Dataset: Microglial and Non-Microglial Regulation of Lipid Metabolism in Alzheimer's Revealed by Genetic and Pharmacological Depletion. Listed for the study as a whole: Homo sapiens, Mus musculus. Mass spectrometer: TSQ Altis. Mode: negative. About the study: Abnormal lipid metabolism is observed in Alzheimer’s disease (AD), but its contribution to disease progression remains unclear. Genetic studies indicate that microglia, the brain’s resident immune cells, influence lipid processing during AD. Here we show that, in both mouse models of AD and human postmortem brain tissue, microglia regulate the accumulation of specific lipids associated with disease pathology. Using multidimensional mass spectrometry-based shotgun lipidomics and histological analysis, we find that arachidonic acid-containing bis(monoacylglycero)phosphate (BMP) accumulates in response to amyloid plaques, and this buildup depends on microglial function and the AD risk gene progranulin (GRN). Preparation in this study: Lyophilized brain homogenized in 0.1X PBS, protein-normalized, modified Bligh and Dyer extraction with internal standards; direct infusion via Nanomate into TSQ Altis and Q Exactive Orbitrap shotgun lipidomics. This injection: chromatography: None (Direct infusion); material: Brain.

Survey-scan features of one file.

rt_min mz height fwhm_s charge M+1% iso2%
0.04 644.4 1.1e4 3 - - -
0.05 757.0 1.4e4 6 - - -
0.05 623.0 1.1e4 3 - - -
0.07 652.3 8.5e3 6 - - -
0.07 618.3 7.4e3 5 - - -
0.08 972.5 3.6e4 3 - - -
0.08 773.6 3.3e4 3 - - -
0.08 950.7 2.6e4 6 - - -
0.08 609.9 1.1e4 6 - - -
0.09 735.5 2.4e4 5 - - -
0.09 702.7 2.0e4 4 - - -
0.09 970.6 2.0e4 5 - - -
0.09 667.7 1.3e4 6 - - -
0.11 751.9 4.4e4 10 - - -
0.11 619.7 3.3e4 5 - - -
0.11 666.4 1.5e4 3 - - -
0.12 640.8 2.5e4 4 - - -
0.12 911.6 2.4e4 8 - - -
0.12 613.9 1.8e4 5 - - -
0.12 653.6 1.7e4 9 - - -
0.12 803.0 1.4e4 6 - - -
0.13 945.4 5.3e4 3 - - -
0.13 925.2 4.3e4 7 - - -
0.13 631.6 2.2e4 3 - - -
0.13 732.9 1.3e4 7 - - -
0.15 670.4 6.4e4 5 - - -
0.15 668.3 5.8e4 3 - - -
0.15 697.5 4.8e4 5 - - -
0.15 739.6 4.4e4 6 - - -
0.15 669.2 4.3e4 3 - - -
0.15 667.4 3.8e4 11 - - -
0.15 737.0 3.7e4 7 - - -
0.15 915.4 3.1e4 10 - - -
0.15 725.9 2.8e4 6 - - -
0.15 717.1 2.7e4 6 - - -
0.15 614.7 2.5e4 5 - - -
0.15 608.4 2.2e4 8 - - -
0.16 787.6 5.6e4 10 - - -
0.16 854.6 4.7e4 6 - - -
0.16 801.5 3.0e4 4 - - -
0.16 618.1 3.0e4 7 - - -
0.16 929.8 2.5e4 7 - - -
0.16 623.4 2.5e4 5 - - -
0.16 666.0 2.1e4 3 - - -
0.16 626.6 2.0e4 3 - - -
0.16 706.2 1.5e4 8 - - -
0.17 718.6 4.7e4 8 - - -
0.17 782.4 4.1e4 8 - - -
0.17 900.0 3.2e4 6 - - -
0.17 970.3 2.9e4 6 - - -
0.17 976.2 2.6e4 12 - - -
0.17 656.3 2.2e4 9 - - -
0.17 624.2 1.9e4 6 - - -
0.19 719.5 8.3e4 4 - - -
0.19 914.2 6.0e4 5 - - -
0.19 737.4 3.3e4 7 - - -
0.19 642.3 3.0e4 10 - - -
0.19 616.8 2.8e4 10 - - -
0.19 652.2 2.1e4 6 - - -
0.19 705.3 1.9e4 6 - - -
0.19 894.9 1.9e4 10 - - -
0.20 634.3 6.9e4 6 1 51 -
0.20 973.0 4.0e4 7 1 40 -
0.20 996.3 3.9e4 19 1 50 -
0.20 715.2 3.7e4 10 - - -
0.20 984.5 3.5e4 7 - - -
0.20 632.2 3.5e4 8 1 53 -
0.20 672.4 3.5e4 6 - - -
0.20 685.4 3.4e4 17 - - -
0.20 689.4 3.4e4 7 - - -
0.20 955.7 2.9e4 6 - - -
0.20 674.9 2.9e4 9 - - -
0.20 640.2 2.7e4 14 - - -
0.20 609.8 2.3e4 14 - - -
0.20 606.1 1.6e4 5 - - -
0.21 908.3 8.2e4 3 - - -
0.21 878.1 6.1e4 6 - - -
0.21 918.8 3.7e4 2 - - -
0.21 922.6 3.7e4 7 - - -
0.21 828.6 3.3e4 6 - - -
0.21 988.8 3.2e4 6 - - -
0.21 733.3 3.0e4 6 - - -
0.21 741.8 2.3e4 10 - - -
0.21 648.0 1.6e4 9 - - -
0.23 901.5 5.9e4 5 1 74 -
0.23 899.3 3.9e4 9 - - -
0.23 699.5 3.8e4 7 - - -
0.23 704.6 3.7e4 3 - - -
0.23 649.7 3.4e4 14 - - -
0.23 978.0 3.1e4 10 - - -
0.23 645.3 2.8e4 8 - - -
0.23 631.2 2.8e4 8 - - -
0.23 800.8 2.7e4 18 - - -
0.23 608.0 2.7e4 12 - - -
0.23 617.7 2.5e4 6 - - -
0.23 625.0 2.4e4 14 - - -
0.23 994.9 2.3e4 6 - - -
0.23 605.5 2.2e4 5 - - -
0.24 764.4 1.1e5 3 - - -
0.24 698.0 9.6e4 5 - - -
